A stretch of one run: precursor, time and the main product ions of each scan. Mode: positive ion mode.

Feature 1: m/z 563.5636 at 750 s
               peak_mz Relative intensity (%)
---------------------------------------------
              544.3542                    100
              547.2925                     78
              385.2471                     57
              545.3272                     43
              519.1552                     41
              544.5781                     38
              546.3479                     36
              384.9958                     32
              518.6998                     24
              371.2092                     24
              404.4262                     23
              505.1830                     22
              282.0507                     22
              263.1897                     22
              265.1783                     21
              250.9918                     21
              478.4013                     21
              293.1411                     21
              453.1758                     21
              330.1642                     20
              411.2199                     20
              314.8658                     19
              479.2628                     19
              399.7734                     19
              445.1169                     19
              419.3042                     19
              322.2339                     18
              353.1682                     18

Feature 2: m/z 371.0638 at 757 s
               peak_mz Relative intensity (%)
---------------------------------------------
              353.2609                    100
              325.2418                     84
              354.2440                     25
              326.2699                     17
              213.1234                     11
              159.0912                     10
              241.1706                     10
              259.1393                      8
              231.1235                      8
              193.1454                      8
              335.2668                      8
              185.1113                      6
              217.1495                      6
              351.2350                      6
              227.1754                      6
              269.1763                      5
              287.1951                      5
              283.2693                      5
              255.2285                      5
              245.1169                      4
              199.1593                      4
              191.1181                      4
              215.1570                      4
              175.0995                      4
              177.1510                      4
              201.1698                      4

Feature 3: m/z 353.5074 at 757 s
               peak_mz Relative intensity (%)
---------------------------------------------
              335.2206                    100
              325.2339                     48
              241.1531                     25
              283.2164                     16
              297.1395                     15
              279.2228                     13
              269.1785                     12
              231.1913                     11
              295.1249                     11
              227.1442                     10
              171.1742                     10
              229.1625                     10
              185.1044                     10
              225.1591                     10
              209.1978                     10
              265.1170                      9
              257.1636                      9
              251.1908                      8
              189.2046                      8
              213.1241                      8
              334.1793                      7
              336.2673                      7
              201.0601                      7
              199.1525                      7
              259.1262                      7
              239.1303                      7
              243.2332                      6
              215.1230                      6

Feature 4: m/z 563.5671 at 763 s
               peak_mz Relative intensity (%)
---------------------------------------------
              561.3228                    100
              545.3451                     76
              371.2418                     61
              339.2804                     52
              313.2720                     23
              376.2094                     19
              542.8975                     19
              518.2094                     18
              485.2094                     18
              293.0795                     17
              370.2495                     17
              543.2452                     17
              389.0534                     16
              463.2094                     16
              546.2737                     16
              413.1964                     15
              322.0842                     15
              528.9280                     15
              429.2102                     15
              535.0894                     15
              547.2629                     14
              309.1467                     13
              515.9921                     13
              543.5289                     13
              526.1191                     10
              541.2718                      9
              285.0530                      9
              499.1081                      8

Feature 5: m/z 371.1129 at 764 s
               peak_mz Relative intensity (%)
---------------------------------------------
              353.2171                    100
              325.2755                     85
              351.2677                     33
              354.2420                     16
              217.1095                     15
              241.1527                     14
              213.1289                     14
              269.1831                     13
              295.1481                     13
              352.1809                     13
              333.2124                     12
              203.1141                     11
              335.2468                     11
              231.2100                     10
              326.2775                     10
              199.1372                      9
              193.2094                      9
              283.1404                      8
              161.0762                      7
              201.1884                      7
              145.1050                      7
              245.0879                      7
              267.1954                      7
              159.1223                      6
              259.1487                      6
              215.1498                      6
              227.0928                      6
              119.0983                      5

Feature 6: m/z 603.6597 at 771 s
               peak_mz Relative intensity (%)
---------------------------------------------
              585.2804                    100
              501.2779                     76
              557.4131                     70
              393.2161                     69
              459.2719                     55
              218.8971                     50
              463.6790                     48
              243.0531                     47
              587.3508                     44
              575.5218                     43
              428.2405                     41
              445.1468                     40
              559.3234                     40
              586.0527                     37
              515.9906                     36
              328.2420                     36
              502.9592                     35
              558.3668                     35
              446.0855                     34
              454.0843                     34
              577.3029                     34
              601.1667                     34
              354.1780                     34
              265.2525                     33
              503.3075                     32
              599.1951                     32
              586.6484                     31
              541.3918                     31

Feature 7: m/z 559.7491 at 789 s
               peak_mz Relative intensity (%)
---------------------------------------------
              477.1473                    100
              348.9594                     34
              513.3656                     32
              515.3031                     31
              503.2099                     19
              542.1780                     17
              349.1534                     16
              305.0222                     15
              432.3026                     14
              287.3033                     14
              385.2409                     10
              306.1140                      6
              331.0218                      6
              260.9579                      4

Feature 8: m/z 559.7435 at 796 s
               peak_mz Relative intensity (%)
---------------------------------------------
              523.2008                    100
              349.1406                     88
              551.1859                     78
              555.3278                     75
              515.3778                     55
              503.3906                     52
              437.4593                     48
              471.1780                     40
              403.4604                     36
              541.3287                     35
              543.1786                     34
              283.2411                     32
              528.2969                     31
              515.0321                     31
              556.1440                     31
              507.0845                     30
              542.3236                     30
              540.3681                     30
              261.1098                     27
              349.3782                     26
              380.1412                     25
              439.0220                     25
              399.2098                     25
              527.1471                     24
              556.3721                     23
              394.1801                     22
              384.1781                     22
              521.5577                     21

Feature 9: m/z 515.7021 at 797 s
               peak_mz Relative intensity (%)
---------------------------------------------
              511.2106                    100
              407.1742                     63
              496.2943                     32
              337.1723                     32
              499.2859                     26
              511.9319                     24
              497.1136                     23
              340.0849                     23
              297.6783                     22
              303.1886                     20
              453.4594                     20
              481.2720                     19
              462.2120                     18
              328.0869                     18
              468.3315                     16
              425.3036                     15
              513.4731                     15
              375.2094                     15
              483.2094                     14
              471.1185                     13
              405.2925                     13
              498.4613                     12
              469.4283                     12
              374.2096                     10
              395.3242                     10
              500.2408                     10
              229.9324                     10
              397.3033                     10

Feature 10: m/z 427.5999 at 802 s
               peak_mz Relative intensity (%)
---------------------------------------------
              409.2076                    100
              408.3704                     35
              309.2682                     21
              411.3002                     19
              285.1093                     18
              183.1157                     16
              409.4461                     15
              407.7533                     15
              257.0988                     14
              410.1334                     14
              363.3173                     12
              283.0020                     12
              356.9911                     12
              391.1309                     11
              145.1213                     10
              313.2635                     10
              324.2373                     10
              301.0227                      9
              325.2093                      9
              381.3481                      9
              161.0794                      8
              217.1329                      8
              171.0748                      8
              255.0919                      7
              339.0974                      7
              269.2598                      7
              337.0421                      7
              323.9285                      7

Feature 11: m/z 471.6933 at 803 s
               peak_mz Relative intensity (%)
---------------------------------------------
              467.1851                    100
              452.2867                     66
              409.3014                     50
              455.1139                     46
              451.3576                     44
              425.2768                     43
              427.2774                     40
              453.1926                     35
              454.2899                     34
              468.2414                     34
              172.1375                     30
              427.0218                     26
              214.0672                     26
              272.2718                     23
              242.1657                     23
              451.6769                     21
              461.5452                     20
              428.1155                     20
              367.2482                     19
              174.2015                     19
              213.0582                     19
              397.1157                     18
              192.9912                     18
              215.9918                     18
              421.3032                     18
              375.1072                     18
              145.0619                     17
              264.1157                     17

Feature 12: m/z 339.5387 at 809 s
               peak_mz Relative intensity (%)
---------------------------------------------
              283.1685                    100
              229.1650                     84
              217.1360                     76
              243.1622                     76
              215.1534                     58
              189.1459                     51
              175.1003                     46
              297.2225                     44
              269.1805                     44
              257.1795                     43
              161.1400                     41
              255.1730                     40
              149.1296                     37
              163.1583                     35
              173.0901                     34
              227.2034                     33
              231.1665                     29
              147.0732                     27
              203.0963                     27
              201.1466                     27
              121.1167                     26
              119.1152                     25
              177.1647                     25
              135.1112                     23
              145.0704                     21
              213.1233                     20
              244.1471                     18
              284.2139                     18

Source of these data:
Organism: Fungi
MS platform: amaZon X
Preparation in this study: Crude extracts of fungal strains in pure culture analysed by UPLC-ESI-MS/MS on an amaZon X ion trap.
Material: crude extract of pure fungal culture
Setting: root endosphere isolate
Method: UPLC-ESI-MS/MS, amaZon X
Dataset: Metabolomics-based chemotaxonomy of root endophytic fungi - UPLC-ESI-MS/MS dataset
